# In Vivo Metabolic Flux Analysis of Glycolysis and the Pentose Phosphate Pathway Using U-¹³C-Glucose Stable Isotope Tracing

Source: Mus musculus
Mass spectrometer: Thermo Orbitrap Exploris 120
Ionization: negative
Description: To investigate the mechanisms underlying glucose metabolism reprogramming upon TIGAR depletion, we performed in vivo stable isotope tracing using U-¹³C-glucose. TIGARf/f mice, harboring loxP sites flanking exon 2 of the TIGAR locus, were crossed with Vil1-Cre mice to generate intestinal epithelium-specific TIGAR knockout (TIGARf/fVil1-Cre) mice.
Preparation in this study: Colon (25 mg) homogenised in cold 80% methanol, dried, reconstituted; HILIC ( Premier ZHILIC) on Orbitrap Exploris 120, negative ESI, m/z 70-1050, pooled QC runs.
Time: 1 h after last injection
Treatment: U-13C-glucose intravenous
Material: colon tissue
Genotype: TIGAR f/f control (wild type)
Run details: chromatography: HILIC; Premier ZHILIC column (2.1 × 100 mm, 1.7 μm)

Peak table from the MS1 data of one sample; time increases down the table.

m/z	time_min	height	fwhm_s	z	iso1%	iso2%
1003.6707	0.53	1.7e5	3	-	-	-
975.6416	0.53	1.3e6	2	1	44	15
502.2941	0.53	1.2e6	3	1	32	-
973.6261	0.53	9.2e5	2	1	55	-
450.2991	0.53	7.1e5	3	-	-	-
466.3301	0.53	6.8e5	2	1	28	-
536.2086	0.53	5.7e5	3	1	56	-
580.2352	0.53	5.3e5	4	1	38	-
957.6306	0.53	4.9e5	3	1	56	-
494.3254	0.53	4.7e5	5	-	-	-
270.2074	0.53	4.0e5	1	-	-	-
598.3724	0.53	3.8e5	2	-	-	-
1001.6565	0.53	3.2e5	2	1	52	-
959.6455	0.53	3.1e5	3	1	43	-
241.1445	0.53	3.0e5	3	-	-	-
579.2222	0.53	2.9e5	3	-	-	-
463.3431	0.53	2.7e5	3	-	-	-
917.5997	0.53	2.7e5	2	-	-	-
961.6251	0.53	2.6e5	3	-	-	-
469.2571	0.53	2.5e5	2	-	-	-
972.6127	0.53	2.2e5	2	-	-	-
567.3499	0.53	2.1e5	3	-	-	-
943.6146	0.53	2.1e5	2	-	-	-
202.0745	0.53	2.0e5	4	-	-	-
281.1396	0.53	1.9e5	3	-	-	-
257.1395	0.53	1.8e5	4	-	-	-
255.2287	0.53	1.7e5	2	-	-	-
143.1078	0.54	1.2e6	1	-	-	-
422.2677	0.54	1.0e6	2	1	23	-
129.0194	0.54	9.5e5	1	-	-	-
203.0824	0.54	8.6e5	2	-	-	-
434.2676	0.54	7.2e5	2	-	-	-
645.3277	0.54	5.8e5	1	-	-	-
99.0088	0.54	5.4e5	1	-	-	-
464.2785	0.54	5.2e5	2	-	-	-
335.2229	0.54	4.3e5	4	-	-	-
492.3095	0.54	3.8e5	4	-	-	-
287.2227	0.54	3.8e5	2	-	-	-
233.0303	0.54	3.6e5	1	-	-	-
513.2028	0.54	3.5e5	1	-	-	-
832.5356	0.54	3.4e5	1	-	-	-
206.0856	0.54	3.3e5	1	-	-	-
85.0295	0.54	2.9e5	4	-	-	-
933.5948	0.54	2.6e5	2	-	-	-
915.5840	0.54	2.5e5	2	-	-	-
429.2969	0.54	2.4e5	2	-	-	-
71.0138	0.54	2.4e5	1	-	-	-
397.2596	0.54	2.3e5	2	-	-	-
175.0248	0.54	2.2e5	3	-	-	-
499.2675	0.54	2.1e5	2	-	-	-
999.6411	0.54	2.1e5	2	-	-	-
490.2939	0.54	2.0e5	3	-	-	-
393.2410	0.54	1.7e5	2	-	-	-
193.0903	0.54	1.5e6	1	-	-	-
353.2333	0.54	1.5e6	2	1	30	-
187.1340	0.54	1.5e6	2	-	-	-
199.1340	0.54	1.2e6	2	-	-	-
565.3019	0.54	1.0e6	1	-	-	-
233.1183	0.54	1.0e6	1	-	-	-
947.6105	0.54	8.3e5	2	1	40	-
211.1340	0.54	6.7e5	3	-	-	-
185.1183	0.54	6.6e5	2	-	-	-
450.2069	0.54	6.5e5	1	-	-	-
329.2335	0.54	6.0e5	2	1	19	-
177.0921	0.54	5.9e5	1	-	-	-
408.2520	0.54	5.4e5	2	-	-	-
570.3412	0.54	5.0e5	2	1	42	-
219.0775	0.54	5.0e5	1	-	-	-
331.2492	0.54	4.2e5	2	-	-	-
271.2067	0.54	4.2e5	1	-	-	-
576.3304	0.54	3.8e5	3	-	-	-
225.1496	0.54	3.8e5	5	-	-	-
189.1285	0.54	3.7e5	1	-	-	-
438.2625	0.54	3.6e5	3	-	-	-
959.6111	0.54	2.8e5	2	-	-	-
237.1497	0.54	2.6e5	1	-	-	-
854.5913	0.54	2.4e5	2	-	-	-
444.2240	0.54	2.3e5	1	-	-	-
327.2176	0.54	2.3e5	2	-	-	-
255.1602	0.54	2.3e5	3	-	-	-
931.5802	0.54	2.2e5	2	-	-	-
788.5082	0.54	2.0e5	2	-	-	-
121.0295	0.54	1.8e5	2	-	-	-
269.2123	0.54	1.7e5	3	-	-	-
367.2125	0.54	1.6e5	1	-	-	-
134.0472	0.55	1.3e6	1	-	-	-
489.3223	0.55	1.3e6	2	-	-	-
487.3066	0.55	1.3e6	2	1	27	-
473.3273	0.55	1.2e6	5	1	29	-
296.0823	0.55	6.6e5	1	-	-	-
496.3046	0.55	5.4e5	2	-	-	-
872.6016	0.55	4.3e5	2	1	40	-
828.5760	0.55	4.1e5	2	-	-	-
349.2385	0.55	4.0e5	1	-	-	-
912.6335	0.55	3.6e5	1	-	-	-
173.9909	0.55	3.5e5	2	-	-	-
551.2550	0.55	3.3e5	1	-	-	-
381.2647	0.55	3.1e5	2	-	-	-
449.3272	0.55	2.9e5	2	-	-	-
473.2892	0.55	2.9e5	2	-	-	-
